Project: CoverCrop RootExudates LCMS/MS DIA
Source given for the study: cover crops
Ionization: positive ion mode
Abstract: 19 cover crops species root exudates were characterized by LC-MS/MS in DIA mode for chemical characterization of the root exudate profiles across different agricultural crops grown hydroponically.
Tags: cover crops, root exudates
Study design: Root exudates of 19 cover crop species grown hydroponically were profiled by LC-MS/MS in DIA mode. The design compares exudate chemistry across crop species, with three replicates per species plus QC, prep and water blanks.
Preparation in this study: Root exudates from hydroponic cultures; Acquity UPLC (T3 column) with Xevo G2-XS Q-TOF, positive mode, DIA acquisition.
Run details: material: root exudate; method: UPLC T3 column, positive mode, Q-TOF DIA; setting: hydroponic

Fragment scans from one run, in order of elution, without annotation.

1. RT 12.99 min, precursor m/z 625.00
89.0597 / 158
100.0764 / 434
117.0907 / 208
124.0867 / 192
133.0863 / 454
177.1128 / 277
201.0466 / 999
211.1123 / 676
279.0940 / 993
279.1755 / 234
280.0973 / 157
281.1906 / 647
283.1720 / 163
295.1709 / 241
297.1836 / 171
313.1807 / 263
443.3341 / 212
461.4057 / 200
619.3757 / 253

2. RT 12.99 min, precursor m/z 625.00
89.0603 / 209
100.0759 / 448
117.0918 / 213
124.0869 / 171
133.0861 / 546
177.1125 / 268
201.0464 / 938
211.1120 / 665
279.0940 / 999
279.1751 / 250
280.0985 / 168
281.1911 / 624
295.1707 / 253
297.1847 / 200
313.1810 / 334
443.3350 / 226
461.4085 / 276
619.3770 / 240

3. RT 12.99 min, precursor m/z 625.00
89.0601 / 177
100.0762 / 450
117.0918 / 181
124.0874 / 214
133.0867 / 478
177.1124 / 263
201.0470 / 951
211.1128 / 737
279.0941 / 999
279.1759 / 205
280.0968 / 181
281.1902 / 519
295.1712 / 362
297.1850 / 196
313.1817 / 451
341.3425 / 141
443.3355 / 230
461.4077 / 336
619.3777 / 242

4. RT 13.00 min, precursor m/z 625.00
89.0599 / 205
100.0761 / 479
117.0914 / 193
124.0878 / 214
133.0861 / 484
177.1130 / 250
201.0468 / 911
211.1123 / 645
279.0942 / 999
279.1753 / 210
280.0984 / 172
281.1902 / 441
295.1697 / 434
297.1849 / 231
313.1814 / 482
443.3356 / 204
461.4086 / 314
615.3452 / 186
619.3746 / 239

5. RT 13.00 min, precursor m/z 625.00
89.0603 / 224
100.0764 / 427
117.0913 / 174
124.0872 / 201
133.0866 / 467
177.1126 / 235
201.0467 / 996
211.1121 / 615
279.0939 / 999
279.1754 / 192
280.0981 / 179
281.1905 / 371
295.1707 / 542
297.1854 / 225
313.1816 / 494
443.3345 / 192
461.4086 / 234
487.3630 / 127
532.3239 / 172
615.3456 / 326
619.3759 / 196

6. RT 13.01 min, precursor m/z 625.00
89.0599 / 217
100.0759 / 479
117.0912 / 181
124.0872 / 214
133.0865 / 521
177.1125 / 264
201.0464 / 999
211.1120 / 599
250.1782 / 180
279.0938 / 985
279.1754 / 198
281.1909 / 370
295.1694 / 712
297.1856 / 226
313.1805 / 466
443.3336 / 205
461.4096 / 192
532.3220 / 247
615.3450 / 472
616.3481 / 177
617.3584 / 178
619.3805 / 258

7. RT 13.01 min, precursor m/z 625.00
89.0604 / 238
100.0764 / 468
117.0919 / 177
124.0870 / 224
133.0862 / 526
177.1129 / 274
201.0470 / 930
211.1119 / 642
250.1779 / 335
279.0943 / 999
279.1764 / 225
280.0991 / 179
281.1906 / 413
295.1696 / 855
297.1863 / 259
313.1811 / 416
443.3344 / 226
532.3208 / 365
615.3452 / 644
616.3489 / 207
617.3596 / 245
623.3956 / 179

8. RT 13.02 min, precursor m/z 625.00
89.0600 / 198
100.0761 / 473
124.0872 / 225
133.0862 / 491
177.1123 / 247
201.0468 / 969
210.1858 / 220
211.1121 / 638
250.1782 / 405
279.0937 / 999
279.1752 / 247
281.1897 / 385
295.1702 / 832
297.1858 / 241
313.1814 / 343
443.3343 / 195
496.3780 / 216
532.3209 / 388
593.3637 / 196
615.3437 / 708
616.3467 / 251
617.3588 / 247

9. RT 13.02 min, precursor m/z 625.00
100.0762 / 466
124.0878 / 215
133.0863 / 525
177.1126 / 224
201.0466 / 999
209.0977 / 187
210.1848 / 193
211.1121 / 618
250.1782 / 464
279.0938 / 949
279.1751 / 267
281.1900 / 390
295.1699 / 720
297.1847 / 204
313.1809 / 267
443.3351 / 220
496.3784 / 360
532.3214 / 389
593.3632 / 183
615.3441 / 739
616.3488 / 269
617.3578 / 295

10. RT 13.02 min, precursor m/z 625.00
100.0761 / 464
124.0869 / 195
133.0863 / 500
177.1125 / 222
201.0467 / 999
209.0967 / 188
210.1863 / 213
211.1120 / 677
250.1780 / 453
279.0940 / 956
279.1767 / 314
281.1907 / 393
295.1696 / 658
297.1870 / 197
313.1825 / 228
443.3343 / 217
496.3797 / 472
532.3219 / 401
593.3646 / 245
615.3447 / 746
616.3475 / 283
617.3600 / 328

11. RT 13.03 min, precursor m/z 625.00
89.0602 / 176
100.0762 / 382
124.0869 / 165
133.0862 / 385
177.1122 / 177
201.0465 / 926
211.1119 / 545
250.1786 / 247
279.0940 / 999
279.1744 / 266
280.0981 / 160
281.1900 / 327
295.1697 / 398
313.1799 / 186
443.3331 / 153
478.3690 / 209
496.3792 / 467
532.3224 / 256
593.3644 / 216
615.3450 / 501
616.3484 / 162
617.3592 / 253

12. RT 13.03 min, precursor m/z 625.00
89.0599 / 189
100.0760 / 424
124.0873 / 246
133.0864 / 485
177.1129 / 220
201.0465 / 999
211.1117 / 596
250.1774 / 216
279.0936 / 871
279.1748 / 332
281.1906 / 414
295.1695 / 385
313.1812 / 202
443.3346 / 183
478.3674 / 223
496.3775 / 539
504.3816 / 242
532.3229 / 198
593.3622 / 269
615.3456 / 511
616.3472 / 167
617.3596 / 329

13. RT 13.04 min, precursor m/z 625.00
89.0599 / 167
100.0760 / 461
117.0914 / 157
124.0870 / 223
133.0865 / 411
177.1136 / 209
201.0466 / 940
211.1120 / 565
279.0943 / 999
279.1751 / 348
280.0969 / 147
281.1898 / 397
295.1703 / 304
297.1875 / 154
313.1807 / 182
443.3351 / 198
478.3686 / 188
496.3778 / 430
504.3813 / 345
593.3627 / 261
615.3460 / 367
617.3591 / 236

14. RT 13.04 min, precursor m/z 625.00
89.0606 / 198
100.0762 / 436
117.0909 / 174
124.0875 / 214
133.0864 / 412
177.1116 / 204
201.0468 / 999
211.1121 / 533
279.0935 / 995
279.1750 / 270
280.0980 / 151
281.1906 / 449
295.1708 / 229
297.1862 / 174
313.1815 / 200
443.3344 / 191
457.3505 / 174
496.3795 / 302
504.3809 / 478
593.3651 / 249
615.3464 / 311
617.3596 / 184

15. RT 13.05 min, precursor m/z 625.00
89.0596 / 155
100.0759 / 429
117.0913 / 158
124.0871 / 205
133.0865 / 384
177.1126 / 162
201.0466 / 999
211.1120 / 475
279.0935 / 984
279.1753 / 228
280.0970 / 163
281.1902 / 476
295.1703 / 218
313.1805 / 184
358.3463 / 155
443.3337 / 163
496.3795 / 142
504.3806 / 485
505.3860 / 147
593.3610 / 161
601.4637 / 205
615.3456 / 217

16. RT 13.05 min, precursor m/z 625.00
89.0596 / 150
100.0758 / 414
117.0907 / 165
124.0876 / 200
133.0865 / 388
177.1130 / 167
201.0467 / 999
211.1119 / 514
279.0938 / 961
279.1750 / 217
280.0975 / 149
281.1902 / 519
295.1703 / 191
297.1869 / 140
313.1811 / 189
358.3469 / 177
443.3327 / 229
457.3503 / 136
504.3820 / 476
505.3870 / 150
601.4653 / 398
615.3458 / 207

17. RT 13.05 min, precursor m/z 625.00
89.0604 / 148
100.0761 / 415
117.0916 / 165
124.0877 / 221
133.0860 / 349
177.1122 / 140
201.0467 / 979
211.1116 / 491
279.0941 / 999
279.1757 / 201
280.0975 / 174
281.1902 / 538
295.1708 / 160
297.1875 / 157
313.1812 / 199
358.3474 / 227
443.3329 / 223
504.3828 / 392
601.4645 / 627
602.4681 / 188
615.3464 / 194
619.3774 / 138

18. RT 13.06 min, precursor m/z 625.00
100.0759 / 437
117.0920 / 176
124.0877 / 190
133.0864 / 334
177.1125 / 159
201.0468 / 855
211.1123 / 510
279.0934 / 847
279.1750 / 177
281.1900 / 494
295.1714 / 194
297.1868 / 181
313.1807 / 176
358.3481 / 214
443.3343 / 198
490.3663 / 165
504.3813 / 228
557.4388 / 223
601.4651 / 999
602.4692 / 318
615.3459 / 224
619.3751 / 162

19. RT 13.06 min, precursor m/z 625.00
100.0765 / 340
117.0913 / 124
124.0878 / 158
133.0862 / 258
177.1135 / 136
201.0463 / 703
211.1119 / 387
279.0937 / 698
281.1907 / 363
295.1710 / 117
297.1856 / 120
299.2005 / 125
313.1803 / 125
358.3468 / 161
443.3326 / 182
457.3506 / 120
490.3659 / 165
557.4378 / 326
601.4645 / 999
602.4677 / 304
615.3452 / 187
619.3766 / 206

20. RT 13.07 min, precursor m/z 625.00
100.0762 / 266
117.0915 / 113
124.0877 / 133
133.0867 / 190
175.1337 / 96
201.0470 / 625
211.1121 / 356
237.1277 / 105
279.0939 / 560
281.1908 / 308
295.1712 / 118
297.1857 / 118
358.3473 / 155
443.3310 / 161
490.3659 / 160
557.4386 / 433
558.4429 / 114
579.4819 / 94
601.4648 / 999
602.4684 / 310
615.3466 / 145
619.3769 / 210

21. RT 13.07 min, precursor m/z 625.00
100.0755 / 258
117.0911 / 114
124.0877 / 140
133.0865 / 197
201.0465 / 662
211.1117 / 363
237.1284 / 150
279.0941 / 638
281.1898 / 302
295.1701 / 130
299.2006 / 138
358.3480 / 150
490.3661 / 149
513.4140 / 178
557.4390 / 617
558.4415 / 162
601.4647 / 999
602.4686 / 316
603.3466 / 111
615.3453 / 140
619.3752 / 288
620.3840 / 137

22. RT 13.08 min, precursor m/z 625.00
100.0758 / 242
124.0873 / 126
133.0863 / 142
201.0470 / 516
211.1121 / 413
237.1287 / 201
279.0939 / 517
281.1906 / 359
295.1715 / 120
299.1998 / 121
313.1805 / 122
358.3471 / 129
443.3281 / 152
513.4126 / 291
557.4390 / 817
558.4425 / 248
601.4650 / 999
602.4679 / 288
603.3458 / 160
615.3448 / 115
619.3765 / 403
620.3814 / 139

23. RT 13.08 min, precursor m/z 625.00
100.0762 / 267
117.0914 / 132
133.0869 / 159
201.0465 / 633
211.1116 / 483
237.1277 / 238
279.0941 / 589
281.1899 / 436
295.1715 / 145
299.2000 / 162
313.1813 / 146
358.3478 / 146
443.3313 / 146
461.3040 / 142
513.4120 / 488
557.4388 / 999
558.4435 / 324
601.4651 / 799
602.4704 / 244
603.3456 / 204
619.3770 / 461
620.3814 / 180

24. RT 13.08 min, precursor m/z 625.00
100.0761 / 236
133.0861 / 130
201.0465 / 546
211.1120 / 508
237.1277 / 262
279.0939 / 522
281.1898 / 457
295.1695 / 140
299.2009 / 142
313.1805 / 163
358.3469 / 133
461.3024 / 190
469.3867 / 206
513.4126 / 685
514.4152 / 173
557.4384 / 999
558.4412 / 259
601.4644 / 531
602.4693 / 154
603.3442 / 242
619.3758 / 443
620.3820 / 162

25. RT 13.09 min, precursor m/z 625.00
100.0762 / 260
133.0866 / 151
201.0466 / 575
211.1118 / 595
237.1278 / 264
267.1750 / 159
279.0935 / 582
281.1900 / 535
295.1699 / 194
299.2016 / 145
313.1811 / 215
358.3476 / 159
461.3032 / 260
469.3865 / 353
513.4122 / 900
514.4163 / 246
557.4387 / 999
558.4424 / 276
601.4648 / 332
603.3445 / 268
619.3763 / 451
620.3807 / 163

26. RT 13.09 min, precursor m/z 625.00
100.0760 / 221
124.0877 / 122
201.0467 / 528
211.1118 / 544
237.1279 / 202
267.1755 / 218
279.0936 / 502
281.1903 / 484
295.1698 / 213
313.1805 / 212
358.3471 / 127
425.3598 / 118
461.3030 / 246
469.3867 / 475
513.4127 / 999
514.4164 / 274
557.4389 / 758
558.4432 / 215
601.4647 / 144
603.3457 / 235
619.3768 / 359
620.3791 / 123

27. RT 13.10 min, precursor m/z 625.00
58.0293 / 176
59.0498 / 177
89.0599 / 132
100.0759 / 504
117.0918 / 178
124.0876 / 135
201.0470 / 494
211.1122 / 506
237.1282 / 140
267.1753 / 271
279.0934 / 553
281.1906 / 424
295.1706 / 261
313.1808 / 227
425.3605 / 170
461.3036 / 194
469.3872 / 586
470.3928 / 152
513.4138 / 999
514.4185 / 202
557.4403 / 476
619.3774 / 220

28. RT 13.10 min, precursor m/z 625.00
100.0760 / 245
117.0915 / 139
201.0463 / 550
211.1114 / 487
227.1073 / 143
237.1273 / 124
267.1740 / 406
279.0934 / 561
281.1897 / 396
295.1692 / 377
297.1846 / 118
313.1799 / 307
425.3602 / 243
461.3013 / 161
469.3857 / 743
470.3887 / 182
512.3727 / 116
513.4114 / 999
514.4152 / 239
557.4375 / 315
603.3451 / 136
619.3767 / 227

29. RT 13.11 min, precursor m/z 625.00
100.0758 / 278
117.0917 / 170
124.0882 / 142
201.0467 / 662
211.1120 / 522
227.1079 / 217
239.1798 / 167
267.1748 / 620
279.0934 / 618
281.1901 / 372
295.1698 / 555
297.1847 / 141
313.1806 / 425
425.3605 / 391
457.3507 / 146
469.3862 / 924
470.3904 / 203
512.3742 / 173
513.4122 / 999
514.4159 / 237
557.4383 / 186
619.3793 / 234

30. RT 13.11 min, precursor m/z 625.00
100.0760 / 367
117.0913 / 217
124.0872 / 180
175.1323 / 173
201.0463 / 681
211.1122 / 550
227.1070 / 248
239.1795 / 221
267.1746 / 849
279.0934 / 705
281.1896 / 356
295.1699 / 739
297.1849 / 198
313.1804 / 555
425.3603 / 514
443.3342 / 171
469.3856 / 999
470.3904 / 223
512.3736 / 234
513.4105 / 819
514.4160 / 195
619.3754 / 248

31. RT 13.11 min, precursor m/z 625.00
100.0761 / 430
117.0910 / 214
124.0873 / 192
175.1332 / 213
201.0464 / 891
211.1118 / 569
227.1076 / 276
239.1793 / 267
249.1636 / 186
267.1747 / 999
279.0934 / 906
281.1900 / 349
295.1697 / 827
297.1843 / 203
313.1804 / 562
425.3598 / 539
457.3498 / 175
469.3861 / 867
470.3899 / 201
512.3731 / 293
513.4111 / 538
619.3794 / 263

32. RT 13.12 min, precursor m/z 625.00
100.0760 / 400
117.0916 / 209
124.0872 / 180
175.1336 / 194
201.0467 / 999
211.1122 / 519
227.1075 / 223
239.1797 / 208
267.1749 / 930
279.0937 / 929
279.1746 / 177
281.1906 / 303
284.2952 / 175
295.1700 / 807
297.1848 / 187
313.1809 / 534
425.3603 / 443
443.3342 / 207
457.3523 / 187
469.3865 / 562
512.3742 / 259
513.4116 / 302

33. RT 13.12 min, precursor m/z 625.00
100.0761 / 533
117.0911 / 244
124.0875 / 209
175.1324 / 220
201.0466 / 999
211.1119 / 633
239.1793 / 228
267.1745 / 908
279.0936 / 937
279.1755 / 203
281.1903 / 339
284.2957 / 242
295.1695 / 765
297.1839 / 225
313.1811 / 549
425.3598 / 373
441.2982 / 229
443.3348 / 222
457.3490 / 205
469.3855 / 346
512.3735 / 261
619.3791 / 209

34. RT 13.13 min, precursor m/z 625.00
100.0758 / 458
117.0911 / 255
124.0874 / 211
175.1334 / 183
201.0471 / 999
211.1122 / 571
239.1803 / 162
267.1750 / 697
279.0937 / 935
280.0979 / 159
281.1906 / 353
284.2957 / 205
295.1697 / 591
297.1858 / 217
313.1813 / 426
425.3586 / 183
441.2985 / 304
443.3345 / 212
457.3504 / 200
469.3871 / 178
512.3736 / 160
532.3232 / 177

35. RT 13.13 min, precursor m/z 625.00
100.0760 / 488
117.0920 / 268
124.0870 / 246
175.1336 / 251
201.0470 / 994
211.1121 / 658
227.1082 / 153
267.1750 / 440
279.0936 / 999
279.1755 / 193
280.0963 / 146
281.1910 / 360
284.2951 / 143
295.1705 / 466
297.1851 / 183
313.1817 / 350
441.2990 / 376
443.3331 / 215
457.3498 / 212
524.3596 / 138
532.3224 / 240
621.3627 / 139

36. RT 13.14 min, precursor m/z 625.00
100.0760 / 420
117.0911 / 224
124.0878 / 182
175.1332 / 205
201.0469 / 999
211.1115 / 573
233.1744 / 129
237.1273 / 137
267.1741 / 237
279.0931 / 968
279.1749 / 182
280.0969 / 164
281.1909 / 348
295.1701 / 309
297.1855 / 175
313.1811 / 257
441.2987 / 304
443.3353 / 207
457.3515 / 172
517.3730 / 141
524.3613 / 138
532.3237 / 217

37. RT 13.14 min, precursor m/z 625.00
100.0764 / 485
117.0915 / 236
124.0873 / 217
175.1339 / 214
201.0468 / 999
211.1115 / 624
233.1743 / 147
267.1752 / 151
279.0939 / 958
279.1755 / 193
281.1905 / 426
295.1708 / 277
297.1869 / 163
313.1807 / 199
441.2986 / 501
443.3338 / 208
457.3522 / 246
490.3664 / 197
517.3770 / 244
524.3618 / 175
532.3223 / 177
595.3979 / 176

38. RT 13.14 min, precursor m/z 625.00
100.0757 / 481
117.0914 / 245
124.0872 / 256
175.1326 / 205
201.0467 / 930
211.1117 / 669
233.1764 / 161
279.0937 / 999
279.1765 / 189
280.0966 / 170
281.1905 / 439
295.1710 / 261
297.1867 / 207
313.1823 / 257
441.2978 / 568
443.3335 / 224
457.3505 / 225
490.3654 / 371
517.3751 / 343
524.3595 / 153
532.3227 / 185
595.3959 / 195

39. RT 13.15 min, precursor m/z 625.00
100.0762 / 434
117.0910 / 184
124.0876 / 203
175.1327 / 192
201.0464 / 999
211.1119 / 583
279.0938 / 992
279.1755 / 170
280.0978 / 155
281.1906 / 416
295.1705 / 234
296.2005 / 163
297.1862 / 187
313.1808 / 231
441.2985 / 571
442.3026 / 132
443.3342 / 152
457.3499 / 198
490.3661 / 459
517.3752 / 348
547.3745 / 173
595.3959 / 182

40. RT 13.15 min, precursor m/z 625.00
100.0760 / 450
117.0914 / 220
124.0870 / 210
175.1336 / 201
201.0467 / 999
211.1119 / 639
279.0940 / 979
279.1761 / 154
280.0988 / 164
281.1901 / 484
295.1696 / 265
296.2014 / 168
297.1868 / 186
313.1815 / 266
441.2981 / 603
442.3007 / 143
443.3341 / 181
457.3508 / 219
490.3661 / 622
491.3701 / 171
517.3754 / 352
547.3782 / 240

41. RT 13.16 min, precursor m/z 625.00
100.0760 / 449
117.0914 / 197
124.0878 / 191
175.1321 / 166
201.0471 / 999
211.1127 / 682
279.0942 / 905
279.1741 / 158
280.0977 / 160
281.1904 / 542
295.1706 / 289
296.2005 / 153
297.1872 / 179
313.1806 / 281
441.2986 / 620
442.3025 / 164
443.3333 / 201
457.3499 / 220
490.3658 / 697
491.3696 / 208
517.3771 / 326
547.3754 / 221

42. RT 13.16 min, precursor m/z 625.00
100.0767 / 471
117.0919 / 195
124.0881 / 181
149.0237 / 130
175.1340 / 198
201.0467 / 988
211.1124 / 649
279.0940 / 999
279.1761 / 176
280.0986 / 170
281.1907 / 628
295.1712 / 252
297.1861 / 204
313.1812 / 307
441.2983 / 639
443.3328 / 211
457.3512 / 203
469.3880 / 125
490.3657 / 593
491.3705 / 163
517.3752 / 217
547.3747 / 170

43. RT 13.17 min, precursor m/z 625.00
100.0761 / 458
117.0916 / 191
124.0878 / 205
149.0238 / 143
175.1337 / 171
201.0464 / 999
211.1117 / 663
279.0940 / 985
279.1751 / 208
280.0991 / 156
281.1904 / 743
282.1953 / 156
295.1714 / 236
297.1852 / 222
313.1807 / 319
323.1643 / 156
441.2979 / 654
442.3020 / 156
443.3346 / 196
457.3509 / 221
469.3896 / 155
490.3660 / 492

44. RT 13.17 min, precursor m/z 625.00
100.0763 / 474
117.0913 / 179
124.0867 / 203
175.1332 / 169
201.0468 / 999
211.1120 / 658
227.1079 / 157
279.0940 / 975
279.1755 / 219
280.0975 / 160
281.1900 / 775
282.1940 / 145
295.1707 / 229
297.1863 / 238
313.1807 / 303
441.2975 / 622
442.3029 / 155
443.3336 / 202
457.3511 / 216
459.2921 / 152
469.3858 / 154
490.3664 / 334

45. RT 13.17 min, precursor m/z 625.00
100.0763 / 465
117.0914 / 178
124.0870 / 180
149.0244 / 154
175.1337 / 154
201.0469 / 991
211.1120 / 561
227.1070 / 165
279.0937 / 999
279.1744 / 201
280.0978 / 149
281.1904 / 756
295.1710 / 179
297.1847 / 201
313.1823 / 235
353.1732 / 157
441.2982 / 675
443.3334 / 189
457.3503 / 187
459.2939 / 136
469.3867 / 157
490.3672 / 155

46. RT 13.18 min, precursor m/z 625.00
100.0757 / 504
117.0911 / 171
124.0868 / 209
149.0241 / 191
175.1339 / 175
201.0468 / 999
211.1120 / 539
227.1080 / 184
279.0939 / 970
279.1754 / 283
280.0984 / 161
281.1908 / 768
282.1953 / 139
295.1704 / 162
297.1867 / 275
313.1821 / 256
441.2985 / 727
442.3024 / 185
443.3354 / 255
457.3506 / 247
469.3905 / 162
619.3762 / 140

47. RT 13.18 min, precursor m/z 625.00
100.0761 / 437
117.0912 / 162
124.0873 / 182
149.0250 / 158
175.1330 / 131
201.0467 / 935
211.1122 / 368
227.1073 / 153
279.0940 / 999
279.1760 / 221
280.0974 / 163
281.1905 / 542
295.1717 / 155
297.1853 / 208
313.1818 / 166
441.2985 / 728
442.3033 / 185
443.3339 / 186
457.3510 / 193
469.3878 / 129
617.3624 / 153
619.3754 / 125

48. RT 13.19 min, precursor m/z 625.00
100.0758 / 378
117.0909 / 117
124.0880 / 153
149.0240 / 195
175.1327 / 116
201.0470 / 979
211.1120 / 318
227.1081 / 149
279.0940 / 999
279.1749 / 174
280.0969 / 148
281.1898 / 388
295.1709 / 116
297.1861 / 177
313.1829 / 151
441.2986 / 727
442.3017 / 143
443.3326 / 165
457.3510 / 174
469.3877 / 107
617.3609 / 103
619.3795 / 129

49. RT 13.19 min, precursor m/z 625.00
100.0759 / 445
117.0910 / 139
124.0872 / 206
149.0246 / 230
175.1339 / 153
201.0468 / 999
211.1119 / 340
227.1078 / 186
237.1278 / 105
279.0940 / 919
279.1746 / 206
280.0960 / 138
281.1900 / 351
295.1715 / 143
297.1863 / 229
313.1827 / 162
441.2979 / 911
442.3009 / 203
443.3338 / 205
457.3503 / 200
617.3610 / 118
619.3793 / 131

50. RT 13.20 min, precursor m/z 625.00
100.0758 / 450
117.0913 / 130
124.0874 / 178
149.0245 / 255
175.1327 / 114
201.0468 / 991
211.1122 / 334
227.1083 / 168
279.0941 / 930
279.1759 / 176
280.0994 / 149
281.1899 / 336
295.1705 / 114
297.1867 / 207
313.1831 / 147
429.3190 / 119
441.2987 / 999
442.3014 / 226
443.3334 / 198
457.3509 / 201
487.3631 / 121
619.3755 / 119

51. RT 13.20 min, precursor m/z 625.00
100.0760 / 407
117.0915 / 109
124.0875 / 160
149.0241 / 240
175.1326 / 107
201.0468 / 753
211.1122 / 307
227.1071 / 137
279.0941 / 766
279.1758 / 153
280.0985 / 114
281.1906 / 279
295.1721 / 135
297.1859 / 136
355.0720 / 147
371.1029 / 92
429.3173 / 97
441.2984 / 999
442.3017 / 225
443.3340 / 178
457.3510 / 191
619.3783 / 94

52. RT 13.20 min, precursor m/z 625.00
100.0759 / 427
117.0906 / 121
124.0873 / 165
149.0239 / 263
201.0468 / 854
211.1121 / 344
227.1070 / 138
279.0936 / 895
279.1749 / 151
280.0973 / 157
281.1894 / 272
295.1712 / 126
297.1847 / 159
312.1954 / 150
341.0188 / 135
355.0694 / 268
371.1007 / 207
429.0908 / 167
441.2979 / 999
442.3024 / 248
443.3338 / 189
457.3514 / 182

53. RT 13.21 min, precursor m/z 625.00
100.0761 / 394
124.0870 / 165
149.0238 / 276
201.0470 / 809
211.1120 / 286
223.0649 / 130
279.0939 / 821
279.1757 / 162
281.0512 / 195
281.1906 / 232
297.1845 / 128
312.1956 / 279
341.0182 / 234
355.0702 / 455
356.0717 / 137
371.1018 / 393
429.0890 / 265
441.2983 / 999
442.3017 / 239
443.3335 / 155
445.1207 / 162
457.3513 / 184

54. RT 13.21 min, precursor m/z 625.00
100.0761 / 421
124.0874 / 190
149.0242 / 283
201.0469 / 832
211.1122 / 280
223.0647 / 192
266.9988 / 169
279.0939 / 827
281.0529 / 293
281.1903 / 243
312.1961 / 386
341.0190 / 432
355.0704 / 738
356.0724 / 198
371.1019 / 586
372.1040 / 186
429.0892 / 494
441.2981 / 999
442.3023 / 249
443.3338 / 191
445.1209 / 251
457.3483 / 176

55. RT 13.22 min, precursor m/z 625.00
100.0761 / 363
149.0239 / 293
201.0467 / 727
207.0332 / 222
211.1119 / 258
223.0648 / 266
266.9999 / 230
279.0941 / 711
281.0518 / 383
281.1901 / 221
312.1953 / 501
341.0183 / 510
355.0699 / 856
356.0709 / 260
371.1017 / 737
372.1029 / 221
429.0890 / 570
430.0899 / 214
441.2982 / 999
442.3012 / 237
445.1204 / 329
457.3515 / 180

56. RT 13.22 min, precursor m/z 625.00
100.0760 / 348
149.0240 / 268
201.0469 / 630
207.0326 / 255
211.1121 / 223
223.0642 / 302
267.0004 / 290
279.0941 / 637
281.0517 / 407
281.1892 / 184
312.1955 / 586
341.0186 / 586
342.0197 / 172
355.0703 / 999
356.0710 / 284
371.1016 / 843
372.1028 / 259
429.0891 / 639
430.0896 / 248
441.2986 / 940
442.3016 / 231
445.1217 / 385

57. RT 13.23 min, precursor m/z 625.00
100.0764 / 314
149.0238 / 270
201.0466 / 610
207.0320 / 258
211.1124 / 227
223.0641 / 300
266.9995 / 298
279.0938 / 629
281.0513 / 440
281.1906 / 196
312.1956 / 600
340.3576 / 204
341.0177 / 604
355.0701 / 999
356.0707 / 314
371.1018 / 890
372.1022 / 268
429.0885 / 676
430.0898 / 251
441.2986 / 851
442.3012 / 193
445.1200 / 394

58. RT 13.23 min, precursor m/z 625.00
100.0758 / 313
149.0234 / 290
201.0464 / 567
207.0325 / 256
211.1118 / 225
223.0641 / 319
267.0000 / 283
279.0935 / 551
281.0513 / 409
312.1960 / 586
340.3576 / 698
341.0178 / 635
355.0700 / 999
356.0707 / 306
371.1012 / 867
372.1021 / 261
429.0883 / 669
430.0892 / 229
441.2983 / 933
442.3012 / 232
445.1195 / 385
504.3818 / 386

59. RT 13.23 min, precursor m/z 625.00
100.0757 / 201
149.0234 / 186
201.0470 / 381
207.0320 / 138
211.1121 / 138
223.0639 / 157
267.0000 / 159
279.0938 / 363
281.0517 / 249
312.1957 / 298
340.3578 / 999
341.0179 / 350
341.3605 / 217
355.0703 / 576
356.0712 / 173
371.1014 / 483
372.1018 / 149
429.0887 / 377
441.2980 / 543
442.3018 / 144
445.1198 / 220
504.3816 / 359

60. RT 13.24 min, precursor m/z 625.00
100.0762 / 93
149.0235 / 81
200.2016 / 62
201.0467 / 182
211.1121 / 58
223.0651 / 55
279.0941 / 193
281.0522 / 85
312.1959 / 98
340.3579 / 999
341.0182 / 111
341.3611 / 224
355.0705 / 209
356.0712 / 56
371.1020 / 177
372.1028 / 54
429.0896 / 134
441.2983 / 254
442.3012 / 67
445.1208 / 83
504.3817 / 242
505.3851 / 63

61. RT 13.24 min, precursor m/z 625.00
100.0759 / 54
149.0238 / 46
200.2013 / 41
201.0466 / 104
279.0939 / 99
340.3578 / 999
341.0189 / 43
341.3612 / 235
355.0700 / 78
371.1012 / 71
429.0887 / 54
441.2979 / 155
504.3807 / 158
505.3841 / 44

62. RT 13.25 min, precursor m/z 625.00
201.0465 / 69
279.0940 / 66
340.3578 / 999
341.3612 / 239
441.2981 / 95
504.3819 / 107

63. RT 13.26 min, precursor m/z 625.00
100.0761 / 61
149.0239 / 44
201.0471 / 56
279.0941 / 71
284.2958 / 130
340.3582 / 999
341.3618 / 230
366.3741 / 124
441.2990 / 108
